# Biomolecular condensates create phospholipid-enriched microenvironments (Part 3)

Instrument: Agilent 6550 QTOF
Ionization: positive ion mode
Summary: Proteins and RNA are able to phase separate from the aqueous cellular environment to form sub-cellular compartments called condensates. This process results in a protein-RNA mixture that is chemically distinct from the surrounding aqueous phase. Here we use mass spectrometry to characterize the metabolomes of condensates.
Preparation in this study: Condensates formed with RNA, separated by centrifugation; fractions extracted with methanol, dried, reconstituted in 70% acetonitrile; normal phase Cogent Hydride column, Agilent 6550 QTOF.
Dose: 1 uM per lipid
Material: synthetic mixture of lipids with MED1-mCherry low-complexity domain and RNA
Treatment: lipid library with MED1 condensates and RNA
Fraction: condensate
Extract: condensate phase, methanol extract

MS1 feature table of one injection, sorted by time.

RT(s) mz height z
1609 287.230 1.5e4 -
1609 365.161 1.4e4 -
1609 253.171 1.4e4 -
1609 239.192 1.4e4 -
1609 195.168 1.3e4 -
1609 123.075 1.3e4 -
1609 371.254 1.2e4 -
1609 181.153 1.1e4 -
1609 102.086 1.1e4 -
1610 107.050 3.3e4 -
1610 213.186 2.1e4 -
1611 267.153 4.1e4 -
1611 335.227 4.1e4 -
1611 249.179 3.8e4 -
1611 141.085 3.5e4 -
1611 195.096 3.2e4 -
1611 204.108 3.1e4 -
1611 338.227 3.1e4 -
1611 345.064 3.0e4 -
1611 138.086 2.7e4 -
1611 163.069 2.4e4 -
1611 341.192 2.2e4 -
1611 344.109 2.1e4 -
1611 261.235 1.6e4 -
1611 211.126 1.3e4 -
1611 177.121 1.2e4 -
1611 247.088 1.1e4 -
1611 314.090 1.1e4 -
1611 190.102 1.1e4 -
1611 249.140 1.1e4 -
1611 179.137 1.1e4 -
1611 228.226 1.1e4 -
1611 199.090 1.0e4 -
1611 247.163 8.9e3 -
1611 271.201 8.4e3 -
1612 177.057 8.8e3 -
1613 267.118 4.1e4 -
1613 249.215 3.4e4 -
1613 191.100 1.9e4 -
1613 132.060 1.8e4 -
